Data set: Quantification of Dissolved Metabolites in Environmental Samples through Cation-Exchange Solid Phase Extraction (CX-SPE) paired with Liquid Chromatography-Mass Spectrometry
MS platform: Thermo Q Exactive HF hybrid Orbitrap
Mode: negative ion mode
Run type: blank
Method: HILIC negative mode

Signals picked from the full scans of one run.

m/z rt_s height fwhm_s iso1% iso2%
210.059 5 1.3e7 6 10 -
226.054 5 1.7e6 6 11 4
141.001 5 1.7e6 6 7 -
182.028 5 1.3e6 5 10 4
184.007 5 1.1e6 6 8 -
228.070 5 4.6e5 6 14 -
65.997 6 8.9e5 4 - -
61.987 8 8.9e6 6 - -
85.998 8 7.4e6 3 - -
66.009 8 1.6e6 3 - -
116.928 9 7.2e6 6 - -
80.964 9 1.6e6 18 - -
96.959 9 1.4e6 9 - -
194.906 9 1.1e6 4 - -
88.003 9 4.0e5 6 - -
132.056 12 1.1e6 8 10 4
120.056 12 8.1e5 8 - -
121.051 12 6.3e5 8 5 -
130.040 12 5.9e5 7 - -
105.045 12 5.8e5 12 - -
171.067 12 5.1e5 7 - -
163.062 12 4.9e5 8 9 -
118.040 12 4.9e5 8 7 -
136.051 12 4.7e5 14 - -
157.051 12 4.3e5 8 - -
148.051 12 4.3e5 8 9 -
159.067 12 4.1e5 7 - -
83.024 13 1.8e6 14 - -
81.045 13 5.8e5 71 - -
133.051 13 5.5e5 8 8 21
61.987 17 2.6e6 32 - -
139.006 21 3.8e5 62 - -
106.040 28 1.1e7 14 5 -
83.024 28 1.9e6 23 3 -
109.040 28 1.4e6 17 - -
91.029 28 1.4e6 15 - -
65.013 28 1.2e6 31 - -
82.040 28 1.0e6 5 - -
145.051 28 7.9e5 8 - -
92.024 28 7.7e5 11 6 -
86.024 28 5.6e5 85 - -
68.013 28 4.5e5 11 - -
147.067 28 3.8e5 10 - -
186.078 28 3.7e5 10 - -
82.040 35 8.9e5 12 - -
237.125 45 4.2e5 79 16 -
61.987 47 2.5e6 45 - -
82.040 53 1.1e6 23 - -
132.056 69 1.1e6 30 - -
96.976 69 3.7e5 5 - -
239.068 83 1.9e6 8 11 -
238.072 83 7.9e5 8 15 26
222.077 84 1.2e6 7 12 -
227.202 85 4.6e5 14 16 -
199.170 86 1.3e7 7 12 -
224.056 86 6.0e5 7 15 -
293.176 86 5.5e5 8 22 -
326.086 86 5.0e5 8 19 -
213.186 86 4.0e5 8 - -
255.026 87 4.1e5 6 - -
185.154 90 3.0e6 7 12 -
255.103 90 1.7e6 7 19 -
237.129 90 4.9e5 7 22 -
171.138 91 1.8e7 6 11 -
106.040 91 1.6e7 6 6 -
132.056 91 1.4e6 7 - -
120.056 91 9.3e5 10 - -
130.040 91 8.6e5 6 - -
121.051 91 8.4e5 5 - -
105.045 91 7.6e5 7 - -
163.062 91 6.8e5 7 - -
148.051 91 6.4e5 19 - -
133.051 91 6.3e5 6 - -
159.067 91 5.4e5 9 - -
118.040 91 5.4e5 6 - -
147.067 91 5.1e5 6 - -
186.078 91 4.9e5 5 - -
150.067 91 4.8e5 7 - -
253.145 91 4.3e5 7 15 -
213.150 91 4.2e5 8 16 -
281.151 91 4.1e5 7 - -
253.087 92 1.8e6 7 14 -
210.023 92 3.7e5 6 - -
157.123 94 4.8e7 6 9 -
298.055 94 2.2e6 7 15 -
61.995 95 7.3e6 61 - -
194.082 95 2.2e6 9 12 -
269.082 95 5.1e5 6 - -
221.082 95 5.1e5 6 - -
62.996 96 5.4e6 1283 - -
227.038 96 4.6e6 6 11 4
177.092 96 1.0e6 6 - -
182.009 96 5.3e5 6 - -
249.977 96 5.3e5 93 - -
210.060 96 5.0e5 9 - -
211.277 96 4.6e5 6 - -
212.878 96 4.3e5 6 - -
287.039 96 4.0e5 7 - -
283.639 96 3.9e5 15 - -
212.075 97 5.9e8 10 10 4
141.000 97 1.4e6 10 - -
61.001 97 8.4e5 17 - -
148.112 97 5.0e5 8 - -
143.107 98 3.3e7 6 9 -
96.976 98 5.6e5 37 - -
215.165 98 4.9e5 9 - -
114.935 98 4.6e5 106 - -
210.041 99 4.7e6 5 10 -
61.987 99 3.4e6 14 - -
183.004 99 1.8e6 6 - -
283.265 99 1.6e6 450 - -
226.054 99 1.1e6 10 - -
61.996 99 7.3e5 14 - -
212.017 99 7.2e5 10 - -
198.059 99 5.5e5 8 - -
205.160 99 5.2e5 450 - -
213.023 100 2.2e6 7 10 -
121.029 100 3.8e5 6 - -
106.040 101 1.1e7 8 - -
65.013 101 2.4e6 5 - -
109.040 101 1.5e6 8 - -
82.040 101 1.1e6 9 - -
92.024 101 8.5e5 8 - -
68.013 101 7.6e5 5 - -
185.118 101 5.7e5 9 - -
82.029 101 5.5e5 10 - -
90.009 101 4.3e5 6 - -
99.019 101 3.9e5 4 - -
139.006 101 3.9e5 45 - -
65.997 101 3.8e5 5 - -
163.076 102 7.2e5 6 - -
165.040 102 5.8e5 6 - -
241.018 104 1.1e6 6 - -
228.070 105 3.0e6 9 11 4
242.176 105 1.1e6 6 - -
145.051 105 7.8e5 8 - -
107.043 105 6.5e5 8 - -
121.051 105 6.3e5 8 - -
136.051 105 5.0e5 8 - -
207.081 105 3.8e5 6 - -
129.091 105 1.3e7 6 7 -
173.118 108 6.0e5 6 10 -
181.991 109 1.4e7 6 7 4
182.155 111 2.0e6 11 13 -
185.027 111 3.9e5 7 - -
149.060 112 1.2e6 6 11 -
171.102 113 1.1e6 15 9 -
112.985 114 1.1e6 6 - -
187.134 115 4.0e5 8 13 -
106.040 116 1.9e7 8 5 1
91.029 116 2.0e6 8 - -
65.013 116 1.7e6 8 - -
132.056 116 1.6e6 8 - -
82.040 116 1.4e6 8 - -
92.024 116 1.2e6 8 - -
145.051 116 1.1e6 4 - -
120.056 116 1.0e6 8 - -
121.051 116 9.7e5 7 - -
130.040 116 9.2e5 8 - -
133.051 116 8.5e5 7 - -
105.045 116 8.1e5 8 - -
118.040 116 7.0e5 7 - -
136.051 116 6.7e5 8 - -
163.062 116 6.1e5 8 - -
147.067 116 6.0e5 8 - -
159.067 116 5.5e5 8 - -
150.067 116 5.5e5 8 - -
66.009 116 5.4e5 4 - -
186.078 116 5.0e5 4 - -
184.991 116 4.5e5 6 - -
175.062 116 3.7e5 8 - -
117.091 117 7.5e5 6 8 -
165.055 117 7.1e6 6 - -
80.964 118 7.3e5 204 - -
166.014 118 7.2e5 8 - -
123.055 118 5.8e5 8 - -
95.024 118 4.0e5 8 - -
86.024 118 4.0e5 60 - -
138.066 118 3.7e5 8 - -
115.075 119 3.0e7 6 6 -
83.024 119 2.1e6 8 4 -
109.040 119 2.0e6 8 5 -
145.051 119 8.3e5 5 - -
183.102 119 8.1e5 6 10 -
135.044 119 6.3e5 6 - -
148.051 119 6.1e5 8 - -
61.001 119 5.9e5 10 - -
158.008 119 3.6e5 67 - -
199.007 120 1.3e8 6 8 4
137.024 120 1.4e6 6 - -
68.013 120 7.0e5 8 - -
79.956 120 3.8e5 8 - -
180.033 122 2.2e6 6 6 5
159.102 122 6.0e5 6 12 -
215.002 122 4.6e5 6 - -
138.019 124 2.4e6 6 - -
186.113 125 1.4e6 7 10 -
114.935 126 4.1e5 19 - -
168.102 127 4.7e5 7 - -
157.086 128 6.4e5 10 11 -
